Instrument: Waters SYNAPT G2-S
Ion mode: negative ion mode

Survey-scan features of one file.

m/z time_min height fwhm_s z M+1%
612.325 8.28 1.2e3 7 - -
544.261 8.32 2.9e3 7 - -
249.113 8.32 1.6e3 8 1 18
279.232 8.34 2.9e3 5 1 15
373.164 8.34 2.5e3 23 1 28
633.316 8.34 1.7e3 3 - -
367.211 8.34 1.5e3 13 1 18
347.185 8.34 8.3e2 18 - -
556.295 8.34 4.9e2 4 - -
415.226 8.34 3.2e2 20 - -
555.294 8.34 3.0e2 5 - -
271.227 8.35 1.0e3 10 - -
395.206 8.35 2.9e2 4 - -
509.029 8.37 8.3e2 17 1 36
520.267 8.37 3.8e2 11 - -
702.277 8.37 3.2e2 9 - -
363.213 8.39 1.3e3 4 - -
337.238 8.39 9.9e2 3 - -
395.150 8.39 7.2e2 4 - -
233.154 8.39 6.0e2 4 - -
269.212 8.39 5.9e2 6 - -
500.226 8.40 7.6e2 9 - -
277.217 8.40 5.4e2 7 - -
200.499 8.40 3.9e2 16 - -
363.179 8.42 3.8e3 9 1 28
422.325 8.42 1.7e3 4 - -
614.325 8.42 5.1e2 4 - -
512.332 8.45 7.5e2 6 - -
431.165 8.45 6.4e2 5 - -
649.338 8.45 3.5e2 6 - -
596.287 8.47 1.3e3 72 - -
452.275 8.47 7.8e2 9 - -
317.210 8.47 7.4e2 7 - -
464.277 8.47 3.3e2 6 - -
393.136 8.48 5.6e2 4 1 32
361.199 8.48 3.9e2 13 - -
431.220 8.48 3.0e2 18 - -
293.211 8.50 4.1e3 4 1 19
263.128 8.50 1.2e3 8 1 13
792.382 8.50 5.0e2 30 - -
